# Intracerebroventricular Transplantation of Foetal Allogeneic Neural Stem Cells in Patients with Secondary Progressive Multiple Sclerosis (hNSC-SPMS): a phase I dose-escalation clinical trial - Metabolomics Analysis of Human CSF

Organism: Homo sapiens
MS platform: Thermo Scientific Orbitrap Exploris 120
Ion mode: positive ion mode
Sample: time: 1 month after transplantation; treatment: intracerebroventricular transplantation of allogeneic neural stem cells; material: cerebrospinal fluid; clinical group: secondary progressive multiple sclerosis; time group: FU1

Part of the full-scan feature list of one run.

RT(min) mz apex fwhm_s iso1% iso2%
3.80 209.9460 5.9e5 2 - -
3.80 200.9724 4.1e5 8 - -
3.80 354.9321 3.8e5 3 - -
3.80 168.9195 2.9e5 3 - -
3.80 224.9885 2.6e5 7 - -
3.80 649.1243 2.5e5 1 - -
3.80 221.9939 1.7e5 2 - -
3.80 448.1177 1.1e5 4 - -
3.80 226.0121 6.6e5 2 - -
3.80 119.5281 6.4e5 4 - -
3.80 391.0912 5.3e5 1 64 -
3.80 114.5585 4.2e5 2 - -
3.80 123.0404 4.0e5 1 - -
3.80 120.0256 3.6e5 4 - -
3.80 133.0322 3.2e5 1 - -
3.80 83.5359 2.7e5 3 - -
3.80 83.0377 2.0e5 4 - -
3.80 153.0328 1.3e5 2 - -
3.81 132.0353 7.3e5 2 - -
3.81 286.8919 7.2e5 1 - -
3.81 433.2979 7.0e5 2 - -
3.81 428.5795 6.9e5 2 75 -
3.81 101.5089 6.7e5 3 - -
3.81 167.9864 6.5e5 2 - -
3.81 406.5678 5.9e5 1 - -
3.81 94.5455 5.7e5 2 - -
3.81 399.0800 4.9e5 1 55 -
3.81 271.9165 4.6e5 2 - -
3.81 129.5357 4.4e5 4 - -
3.81 434.0261 4.4e5 2 - -
3.81 117.9596 4.3e5 3 - -
3.81 288.8926 4.3e5 1 - -
3.81 133.5301 4.0e5 2 - -
3.81 427.5797 3.7e5 2 - -
3.81 113.5184 3.6e5 2 - -
3.81 143.9810 3.4e5 3 - -
3.81 188.0002 3.2e5 1 - -
3.81 108.5177 3.1e5 3 - -
3.81 185.9969 3.0e5 3 - -
3.81 355.8763 3.0e5 2 - -
3.81 332.9111 2.8e5 1 - -
3.81 154.4857 2.8e5 1 - -
3.81 291.8847 2.8e5 1 - -
3.81 208.0153 2.8e5 2 - -
3.81 314.8499 2.6e5 2 - -
3.81 255.9391 2.6e5 1 - -
3.81 187.9813 2.5e5 2 - -
3.81 101.0711 2.5e5 2 - -
3.81 435.3065 2.3e5 2 - -
3.81 304.9166 2.2e5 4 - -
3.81 417.5716 2.2e5 1 - -
3.81 211.0106 2.2e5 2 - -
3.81 228.0076 2.2e5 2 - -
3.81 307.8999 2.1e5 1 - -
3.81 92.0064 1.8e5 2 - -
3.81 429.5588 1.7e5 1 - -
3.81 92.0049 1.2e5 2 - -
3.81 285.8935 7.2e5 4 - -
3.81 175.4918 6.2e5 2 - -
3.81 112.5166 6.1e5 1 - -
3.81 326.9202 6.1e5 3 - -
3.81 102.5358 5.9e5 3 - -
3.81 184.4854 5.8e5 2 - -
3.81 327.9185 5.5e5 1 - -
3.81 131.0349 5.1e5 1 - -
3.81 203.0217 4.7e5 4 - -
3.81 333.0473 4.4e5 4 - -
3.81 142.9912 4.4e5 2 - -
3.81 145.9545 3.8e5 2 - -
3.81 421.7715 3.4e5 3 - -
3.81 131.0218 3.1e5 4 - -
3.81 157.9885 2.8e5 3 - -
3.81 69.9937 2.7e5 2 - -
3.81 130.0349 2.6e5 2 - -
3.81 120.5259 1.9e5 3 - -
3.81 70.0126 1.8e5 1 - -
3.81 91.0277 1.7e5 2 - -
3.81 326.9370 1.6e5 4 - -
3.81 83.0389 1.6e5 2 - -
3.81 407.3460 1.4e5 4 - -
3.81 521.1186 1.3e5 5 - -
3.81 788.6178 1.2e5 2 - -
3.82 158.9861 6.8e5 5 - -
3.82 200.9957 6.2e5 4 - -
3.82 149.9879 6.1e5 1 - -
3.82 108.0231 6.1e5 5 - -
3.82 157.9738 4.2e5 3 - -
3.82 591.0693 3.4e5 2 - -
3.82 359.8189 3.2e5 4 - -
3.82 122.9640 3.2e5 4 - -
3.82 340.9055 3.1e5 2 - -
3.82 92.5036 2.9e5 4 - -
3.82 420.2900 2.9e5 3 80 -
3.82 161.9952 2.8e5 3 - -
3.82 172.9774 2.7e5 6 - -
3.82 96.9610 2.6e5 2 - -
3.82 77.0011 2.1e5 4 - -
3.82 143.9968 2.0e5 2 - -
3.82 101.0100 1.9e5 4 - -
3.82 103.0111 1.8e5 4 - -
